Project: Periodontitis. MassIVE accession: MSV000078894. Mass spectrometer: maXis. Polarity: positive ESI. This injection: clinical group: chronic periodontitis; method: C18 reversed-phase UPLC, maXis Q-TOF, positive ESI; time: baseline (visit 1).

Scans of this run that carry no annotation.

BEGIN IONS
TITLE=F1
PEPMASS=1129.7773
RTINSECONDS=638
1129.773 100
1129.994 4
END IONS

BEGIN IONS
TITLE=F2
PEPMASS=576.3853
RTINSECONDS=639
576.386 100
574.378 1
573.883 1
573.381 1
END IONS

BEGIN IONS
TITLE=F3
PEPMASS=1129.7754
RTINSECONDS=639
1129.782 100
1127.835 3
END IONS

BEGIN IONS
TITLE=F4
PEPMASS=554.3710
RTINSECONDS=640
554.371 100
177.115 6
551.877 5
452.794 4
199.120 4
102.066 3
490.820 3
133.088 3
552.453 3
447.839 3
221.139 3
470.796 3
243.152 3
551.626 3
314.277 3
552.636 2
506.823 2
END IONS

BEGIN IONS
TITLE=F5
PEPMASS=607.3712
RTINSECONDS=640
576.382 100
576.886 58
584.369 39
584.874 35
577.384 34
585.370 17
607.376 11
189.045 10
234.079 10
207.050 8
573.398 8
441.737 8
562.856 8
442.814 7
555.388 7
277.107 6
496.812 6
233.061 6
474.297 6
540.853 6
577.892 6
585.865 5
END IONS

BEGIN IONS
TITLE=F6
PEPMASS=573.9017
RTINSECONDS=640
571.418 100
552.857 71
566.888 70
166.090 69
412.830 66
210.112 63
540.119 62
271.126 61
542.567 61
419.231 60
568.140 57
218.100 56
133.083 49
392.840 49
END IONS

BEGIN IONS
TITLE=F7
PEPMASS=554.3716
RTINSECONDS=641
554.372 100
551.366 1
551.861 1
END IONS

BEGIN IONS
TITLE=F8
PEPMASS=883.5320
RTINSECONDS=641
473.103 100
471.102 66
475.102 40
472.103 27
883.527 24
172.116 23
474.107 20
794.701 12
288.030 9
173.116 7
128.144 7
286.030 6
472.759 6
473.168 5
END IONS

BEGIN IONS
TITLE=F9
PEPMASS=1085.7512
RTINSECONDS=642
1085.752 100
272.132 3
860.088 3
133.086 2
1083.753 2
END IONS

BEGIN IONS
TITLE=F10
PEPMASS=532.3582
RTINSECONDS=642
532.359 100
529.343 5
155.104 4
127.150 3
177.109 3
243.157 3
221.140 3
265.164 3
529.850 2
END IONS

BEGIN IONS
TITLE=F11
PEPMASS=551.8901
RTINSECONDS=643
551.885 100
177.114 59
543.382 58
342.199 46
549.455 41
338.175 40
533.236 40
380.452 39
373.217 38
411.752 37
386.765 36
358.772 36
254.142 34
320.182 32
336.252 32
311.301 31
440.804 31
380.299 31
END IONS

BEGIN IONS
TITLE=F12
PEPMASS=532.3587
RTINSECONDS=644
532.359 100
529.352 1
133.085 1
329.243 1
530.365 1
166.091 1
471.205 1
529.864 1
529.415 1
177.112 1
END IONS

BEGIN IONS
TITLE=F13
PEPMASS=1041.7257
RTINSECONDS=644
1041.728 100
563.476 2
577.276 1
1036.753 1
1029.753 1
1040.203 1
END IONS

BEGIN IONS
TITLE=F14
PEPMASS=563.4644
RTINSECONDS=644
563.465 100
532.857 6
532.349 5
117.061 5
303.867 4
561.473 4
540.330 3
540.837 3
END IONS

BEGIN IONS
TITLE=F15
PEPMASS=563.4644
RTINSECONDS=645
563.465 100
561.404 9
540.835 7
532.354 7
532.865 5
END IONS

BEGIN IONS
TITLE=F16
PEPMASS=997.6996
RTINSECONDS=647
997.702 100
456.326 4
304.294 2
993.722 2
995.582 1
END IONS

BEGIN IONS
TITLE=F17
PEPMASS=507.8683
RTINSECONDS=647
232.124 100
499.862 76
499.347 72
500.366 70
446.843 60
373.218 54
172.136 53
188.106 53
425.845 51
177.110 50
364.217 50
317.148 50
373.711 50
397.234 49
254.131 48
444.788 47
133.082 42
481.265 38
485.309 37
END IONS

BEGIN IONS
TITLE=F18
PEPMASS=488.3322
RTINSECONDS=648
488.330 100
486.335 3
468.340 2
479.797 2
440.824 2
380.290 2
485.822 2
477.852 2
359.248 1
486.384 1
END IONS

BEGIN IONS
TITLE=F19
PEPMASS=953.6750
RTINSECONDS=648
953.671 100
953.791 5
953.881 4
END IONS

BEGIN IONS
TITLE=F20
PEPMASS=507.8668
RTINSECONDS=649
499.350 100
500.368 76
498.839 71
402.192 67
471.104 57
END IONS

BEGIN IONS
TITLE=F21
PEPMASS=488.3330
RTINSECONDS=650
488.334 100
477.343 1
485.321 1
485.828 1
477.844 1
382.846 1
231.123 1
240.916 1
352.207 1
477.288 1
131.000 1
486.332 1
351.195 1
486.828 1
485.213 1
222.910 1
END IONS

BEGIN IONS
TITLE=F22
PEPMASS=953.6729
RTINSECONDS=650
953.675 100
912.778 1
951.615 1
949.727 1
891.679 1
END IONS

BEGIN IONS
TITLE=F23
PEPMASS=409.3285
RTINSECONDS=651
409.331 100
406.317 23
112.026 13
131.003 13
369.268 12
351.259 11
97.022 9
259.173 9
393.283 7
371.275 7
194.017 6
172.115 6
246.948 6
360.246 6
406.821 6
352.268 5
387.269 5
END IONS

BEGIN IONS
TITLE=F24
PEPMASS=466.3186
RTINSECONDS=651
466.320 100
463.315 4
463.820 4
421.262 3
199.990 3
129.987 3
116.053 2
END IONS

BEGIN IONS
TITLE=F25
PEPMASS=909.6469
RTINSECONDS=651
909.650 100
524.739 2
842.237 2
409.325 2
907.424 2
905.956 2
END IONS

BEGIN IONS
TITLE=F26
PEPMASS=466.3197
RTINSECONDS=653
466.322 100
463.300 3
172.114 2
144.982 1
463.811 1
188.104 1
249.116 1
462.854 1
453.895 1
387.269 1
464.801 1
464.316 1
END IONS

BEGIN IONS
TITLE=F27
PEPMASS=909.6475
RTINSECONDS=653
909.651 100
259.169 1
907.435 1
811.841 1
814.718 1
907.299 1
END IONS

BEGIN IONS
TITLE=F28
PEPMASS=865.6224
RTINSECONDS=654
865.623 100
796.538 2
646.188 2
863.760 1
139.064 1
862.815 1
863.692 1
612.774 1
END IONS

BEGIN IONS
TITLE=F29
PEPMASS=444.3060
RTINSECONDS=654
444.309 100
442.300 11
337.199 8
133.088 7
END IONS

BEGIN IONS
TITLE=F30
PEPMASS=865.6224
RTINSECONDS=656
865.625 100
613.475 1
726.548 1
END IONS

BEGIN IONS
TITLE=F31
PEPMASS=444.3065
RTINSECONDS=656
444.307 100
441.293 7
271.133 4
368.874 4
442.301 3
441.794 3
341.233 3
END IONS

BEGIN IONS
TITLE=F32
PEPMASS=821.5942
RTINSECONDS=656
821.597 100
283.026 8
184.070 8
748.030 7
146.982 6
754.532 4
END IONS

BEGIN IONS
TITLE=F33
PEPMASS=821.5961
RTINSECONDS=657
821.599 100
819.548 1
317.194 1
729.560 1
618.734 1
818.587 1
184.072 1
819.671 1
END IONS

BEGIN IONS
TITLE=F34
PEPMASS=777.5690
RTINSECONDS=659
777.569 100
597.486 16
146.983 16
184.074 12
575.508 9
598.491 8
757.550 5
775.533 5
413.279 4
393.290 4
774.550 4
END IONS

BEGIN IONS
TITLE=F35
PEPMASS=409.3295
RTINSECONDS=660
409.330 100
406.825 4
406.322 2
407.341 2
301.141 2
212.979 1
359.651 1
375.153 1
112.026 1
223.038 1
330.138 1
268.176 1
259.173 1
360.150 1
407.175 1
370.276 1
149.005 1
172.116 1
357.155 1
366.147 1
369.262 1
END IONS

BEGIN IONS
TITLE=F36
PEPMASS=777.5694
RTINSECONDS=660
777.572 100
643.293 3
393.294 2
146.983 2
184.074 2
721.481 1
575.502 1
585.481 1
597.482 1
775.461 1
773.598 1
644.300 1
774.562 1
395.328 1
182.002 1
756.537 1
157.077 1
644.374 1
END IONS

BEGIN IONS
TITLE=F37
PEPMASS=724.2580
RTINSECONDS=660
683.233 100
685.230 50
684.238 37
724.259 33
686.234 15
667.202 13
721.362 11
722.352 7
669.197 7
493.145 6
627.167 5
359.048 4
417.100 4
415.121 4
667.281 4
702.233 4
651.178 4
683.411 3
628.168 3
668.218 3
701.248 3
361.039 3
270.976 3
688.251 3
END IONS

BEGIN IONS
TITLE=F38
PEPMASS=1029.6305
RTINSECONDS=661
643.293 100
413.267 43
644.297 36
645.301 10
414.270 8
409.330 4
1029.634 4
301.141 3
END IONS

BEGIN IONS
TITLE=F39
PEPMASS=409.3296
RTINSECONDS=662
409.330 100
406.321 4
406.820 3
147.115 3
301.143 3
407.312 3
369.263 2
385.070 2
296.173 2
377.672 2
369.162 2
189.010 1
366.147 1
348.655 1
368.661 1
360.141 1
394.999 1
END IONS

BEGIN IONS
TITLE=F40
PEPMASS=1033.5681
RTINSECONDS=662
643.290 100
413.267 62
644.297 51
1033.566 15
414.273 12
645.302 10
646.305 4
409.328 4
415.273 4
301.143 3
END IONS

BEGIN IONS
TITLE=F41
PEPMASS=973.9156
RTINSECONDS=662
643.292 100
644.298 38
683.234 12
685.231 9
645.298 8
686.217 7
971.587 7
621.312 5
684.230 5
587.382 4
646.292 3
973.914 3
END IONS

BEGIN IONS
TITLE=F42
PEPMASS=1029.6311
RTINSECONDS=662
643.294 100
413.267 36
644.296 34
645.298 8
414.271 7
409.329 4
1029.619 4
661.290 3
END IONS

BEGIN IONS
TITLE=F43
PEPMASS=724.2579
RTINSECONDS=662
683.233 100
685.233 53
684.236 39
724.259 29
686.233 21
667.203 16
669.203 14
668.197 8
687.233 6
399.091 5
359.050 5
627.176 4
415.105 4
417.106 4
629.176 4
611.150 4
241.193 4
433.110 3
628.174 3
END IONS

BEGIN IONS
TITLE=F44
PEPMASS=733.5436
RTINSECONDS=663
733.547 100
184.073 4
577.518 1
731.556 1
643.316 1
END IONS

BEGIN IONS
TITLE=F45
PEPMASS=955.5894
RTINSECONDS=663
955.592 100
953.571 3
677.409 3
259.170 3
703.421 2
621.287 2
371.207 1
369.195 1
763.542 1
951.706 1
899.529 1
END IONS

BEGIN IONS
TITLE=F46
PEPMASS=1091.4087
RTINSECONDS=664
471.105 100
473.105 60
472.106 31
474.100 20
172.116 15
475.103 10
956.602 6
955.600 6
268.022 5
476.107 5
286.040 5
128.141 4
409.339 4
957.610 3
236.924 3
482.415 3
END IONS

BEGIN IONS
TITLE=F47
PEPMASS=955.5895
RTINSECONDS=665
955.588 100
953.583 4
897.509 3
952.735 3
317.144 3
703.429 2
734.434 2
677.392 2
369.200 2
780.553 2
END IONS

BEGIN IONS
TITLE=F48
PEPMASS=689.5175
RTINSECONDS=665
689.518 100
551.502 3
184.074 2
325.273 2
687.483 2
549.477 1
686.465 1
686.565 1
330.955 1
553.498 1
339.296 1
687.096 1
282.269 1
350.260 1
340.301 1
547.503 1
END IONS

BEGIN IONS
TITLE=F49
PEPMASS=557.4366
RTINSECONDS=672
557.437 100
423.841 5
353.197 4
376.890 4
554.553 3
END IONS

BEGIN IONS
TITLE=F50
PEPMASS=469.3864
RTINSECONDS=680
469.388 100
172.115 26
116.052 22
117.054 4
286.039 3
173.123 2
174.113 2
128.140 2
467.493 2
300.881 2
410.851 2
467.548 2
END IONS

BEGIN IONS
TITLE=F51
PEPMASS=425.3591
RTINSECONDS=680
425.363 100
308.899 9
222.903 7
187.929 7
242.927 5
240.921 4
360.856 4
342.836 4
309.914 4
END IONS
